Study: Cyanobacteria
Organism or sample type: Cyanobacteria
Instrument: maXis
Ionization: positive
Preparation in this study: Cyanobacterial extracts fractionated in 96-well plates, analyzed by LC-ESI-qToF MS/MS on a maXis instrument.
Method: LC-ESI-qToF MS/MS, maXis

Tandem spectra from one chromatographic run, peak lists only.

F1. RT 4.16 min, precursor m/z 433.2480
387.1743	100
247.0920	36
388.1771	24
399.2100	23
431.2047	19
289.1399	19
347.1444	13
301.1393	12
345.1369	12
416.2073	12
400.2162	12
226.9485	11
203.1011	10
329.1676	10
385.1467	9
315.1572	9
389.1821	8
290.1439	8

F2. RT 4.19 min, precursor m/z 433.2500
387.1754	100
431.1945	30
399.2136	29
301.1434	26
388.1777	23
247.0905	23
401.2308	19
177.0919	16
289.1369	15
219.0930	14
226.9457	12
348.1530	12
248.0931	12
273.1057	12
233.1069	11
105.0670	10
262.1062	10
299.1331	10

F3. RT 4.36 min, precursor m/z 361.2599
359.2182	100
315.1926	98
359.2359	92
297.1833	56
313.1716	49
300.1906	48
342.9001	48
187.1122	42
309.1923	41
158.9706	40
137.0585	38
154.0751	38
303.9301	38
171.1172	38
117.0653	37
313.1105	37
359.3204	37
199.1056	36

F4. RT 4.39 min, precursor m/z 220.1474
146.0951	100
134.9391	15
162.9707	10
200.0008	10
183.1017	9
194.1000	9
180.9462	9
160.0340	8
162.9326	8
186.0981	8
156.9769	7
171.8366	7
162.0066	7
163.8816	7
173.1489	7
101.0642	7
122.0565	7
196.0962	7

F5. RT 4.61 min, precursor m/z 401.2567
399.2094	100
331.7249	22
273.9763	17
392.7127	15
335.9179	14
199.0726	14
325.2101	14
385.2385	14
207.0536	13
165.0888	13
219.0659	13
308.0869	13
245.0558	13
399.2907	13
108.9665	12
229.1244	12
110.0266	12
183.1418	12

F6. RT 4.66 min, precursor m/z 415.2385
369.1649	100
329.1328	71
413.1928	45
371.1718	29
273.1086	29
327.1578	26
413.2554	26
339.1510	25
402.6601	24
197.0840	24
288.1372	23
370.1768	21
391.2120	21
162.0673	21
374.0624	19
274.9759	19
185.0947	19
219.0968	19

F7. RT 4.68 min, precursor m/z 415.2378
369.1642	100
329.1337	92
413.1930	67
399.2115	47
341.1743	28
327.1535	27
288.1203	26
370.1815	26
371.1773	26
379.8901	24
397.1878	24
129.0632	23
357.2258	23
151.0683	22
197.0645	22
225.1859	21
223.0227	21
205.0854	21

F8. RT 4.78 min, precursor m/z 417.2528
415.2075	100
315.1571	25
341.1656	22
329.1360	21
342.1666	18
369.1656	18
398.2060	18
371.1854	18
173.0547	17
147.0371	16
397.1979	15
399.2214	15
402.2238	15
205.0828	14
272.1678	14
229.0719	14
291.1226	14
133.0569	13

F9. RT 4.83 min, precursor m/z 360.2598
320.8886	100
295.1705	83
358.2082	75
285.9718	62
188.0606	61
279.1699	60
240.8336	59
190.0255	57
159.1185	56
274.9887	56
225.1378	55
92.9440	54
207.0336	54
232.1077	54
232.9849	54
281.9002	54
299.1978	54
191.0228	53

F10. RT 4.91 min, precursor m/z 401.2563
314.1804	100
399.2112	94
229.1179	69
179.0670	50
189.0858	40
219.0917	39
220.1027	39
207.0977	35
271.1604	35
259.1217	32
181.0828	30
355.1707	30
398.2031	29
315.1926	29
273.1450	27
341.8357	24
374.6553	24
200.1161	24

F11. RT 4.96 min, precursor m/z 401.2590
399.2093	100
219.0974	89
314.1832	77
315.1875	50
229.1158	48
331.1857	48
259.1292	47
355.1872	46
178.0933	46
369.1999	45
220.1048	43
383.2249	36
399.2890	34
175.0739	28
273.1419	27
270.1554	25
207.0970	23
260.1331	23

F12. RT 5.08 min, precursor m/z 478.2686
473.5705	100
317.1372	72
167.9935	70
354.9184	65
473.3312	63

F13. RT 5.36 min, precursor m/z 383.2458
381.2179	100
179.1105	38
246.0510	38
232.8575	37
354.1736	37
307.1621	36
231.1658	35
158.9630	34
310.8709	34
357.8842	34
316.1997	34
317.2095	34
323.0139	34
342.6531	34
226.9275	33
339.9357	33
255.0550	32
295.1612	32

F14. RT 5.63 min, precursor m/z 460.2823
383.2167	100
75.9807	43
343.0433	42
255.0357	40
279.1864	39
251.0432	38
165.0172	38
255.0643	35
335.1559	35
193.0584	33
425.2169	33
221.1299	31
394.0075	31
366.2690	31
380.8250	31
118.1531	28
246.1132	28
287.0937	28

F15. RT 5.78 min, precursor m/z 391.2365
359.2161	100
345.1631	93
275.1572	81
347.1787	76
233.1144	69
389.2643	64
307.1490	54
305.1331	53
346.1679	53
234.1578	51
207.1019	47
247.1263	45
333.1687	37
235.1319	35
249.1409	35
135.0753	33
179.1035	32
287.1539	32

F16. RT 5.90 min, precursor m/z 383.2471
381.2003	100
381.2754	94
296.8734	74
318.8450	74
250.1072	64
256.9143	62
321.2008	60
323.2315	60
273.1497	59
281.9935	57
260.0504	55
342.0190	55
235.1351	54
309.1601	53
349.1751	53
260.1338	52
325.2278	52
327.2338	52

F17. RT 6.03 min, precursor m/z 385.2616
383.2190	100
143.0883	22
339.1940	22
187.1116	20
195.1156	20
231.1259	20
383.0378	20
171.1096	20
175.0339	19
159.1157	19
221.1326	19
242.9661	19
243.0344	19
330.1747	19
331.1845	19
235.1497	19
263.1826	19
189.1263	17

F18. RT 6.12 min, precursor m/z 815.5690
419.2365	100
219.0964	48
420.2402	30
419.1833	14
179.0638	13
273.1425	12
441.2216	11
443.2368	10
220.1037	9
331.1476	8
396.9831	8
418.2209	7
399.1808	7
301.0590	7
479.0653	7
401.2737	6
186.9807	6
230.1009	6

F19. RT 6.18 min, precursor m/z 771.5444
377.2352	100
219.0916	77
421.2452	73
482.2124	49
373.1623	48
235.1337	47
395.2725	45
412.2453	44
392.8677	43
275.1139	39
401.2144	39
532.2422	39
704.4473	39
121.0633	38
301.2323	37
343.0394	37
420.2416	37
451.2351	37

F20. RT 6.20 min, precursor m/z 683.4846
120.0882	100
369.1455	98
456.2921	96
580.1086	96
319.2250	94
465.2213	92
560.8461	92
303.1934	88
254.9967	86
339.1859	84
597.3152	84
315.0950	82
681.4189	82
166.2051	80
209.0482	80
291.1573	78
288.1459	76
551.7529	76

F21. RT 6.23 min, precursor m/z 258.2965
256.2997	100
155.0798	54
157.0724	49
214.1033	41
179.0726	39
146.9109	38
256.1584	38
228.0856	34
164.1511	34
134.0362	32
147.8461	32
199.1508	32
251.0647	32
169.1150	32
175.1154	32
215.1018	32
145.0927	31
218.1031	31

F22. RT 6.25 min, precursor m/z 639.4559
335.1241	100
336.1281	96
400.7682	74
546.1907	73
164.0825	72
173.0227	68
358.2112	68
508.3896	66
441.2242	65
553.3451	65
592.1957	65
261.0399	62
532.4488	61
351.1043	59
331.1839	58
514.2541	58
220.9345	57
458.7967	57

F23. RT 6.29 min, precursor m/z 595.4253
317.1106	100
163.0513	69
267.0616	62
359.2057	62
159.1080	58
377.2357	54
499.2525	54
335.1164	52
141.0597	51
381.1193	51
302.1513	49
331.1587	49
336.1396	48
163.0005	46
113.0216	45
476.3508	45
592.2722	44
287.1503	43

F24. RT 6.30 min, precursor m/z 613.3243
335.1221	100
301.1393	29
336.1302	24
302.1459	8
337.1325	5
299.1954	2
401.2455	2
333.2014	2
303.1447	2
224.0662	2
334.8233	2
335.2412	2
258.8763	2
372.0807	2
386.8329	2
315.0880	2
335.6603	2
334.1608	2

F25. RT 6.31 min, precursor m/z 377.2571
301.1387	100
234.1548	18
179.0831	18
159.1170	17
361.2357	16
187.1123	15
315.2026	13
136.0554	13
117.0669	13
193.0882	12
257.1983	12
107.0815	12
147.0845	11
169.1252	11
271.1776	11
375.2014	11
173.0537	11
375.7332	11

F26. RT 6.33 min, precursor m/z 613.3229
335.1245	100
336.1242	25
301.1375	23
333.2026	22
334.2050	14
299.1974	10
246.1637	9
140.1301	6
283.1477	6
207.1021	6
231.1108	6
173.0986	5
274.1275	5
297.1833	5
253.9082	5
287.1721	5
184.0813	5
278.1374	5

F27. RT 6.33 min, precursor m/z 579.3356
301.1394	100
302.1391	42
438.7400	8
165.0502	7
338.0806	7
303.1425	7
262.0860	7
291.1907	7
378.8694	7
382.0374	7
519.0541	7
531.7324	7
304.1479	6
245.1179	6
363.1403	6
579.3289	6
387.1665	6
299.2018	6

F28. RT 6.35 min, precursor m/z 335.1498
246.1580	100
232.1399	89
191.0993	36
287.1584	30
233.1410	21
333.2033	19
209.1185	18
264.1317	17
269.1544	15
177.0835	14
145.0977	14
182.1034	14
273.1384	14
166.0916	13
167.1049	13
46.9152	13
92.0575	13
316.1903	13

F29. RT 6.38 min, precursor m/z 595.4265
509.2653	100
291.1677	97
315.1624	95
510.2719	92
331.3072	89
383.1463	89
195.0319	82
215.0794	82
317.1108	82
109.1013	79
284.8075	79
307.1086	79
217.0226	77
295.1721	77
165.0832	74
549.0916	74
592.1267	74
183.0985	71

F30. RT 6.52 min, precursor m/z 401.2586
399.2149	100
269.1497	95
219.0962	39
383.2178	38
333.2039	30
247.0936	29
263.1154	28
234.1186	27
355.1841	24
313.1407	22
301.1401	22
239.1362	22
270.1509	21
259.1336	20
178.0954	19
220.0976	19
314.1471	18
233.1123	18
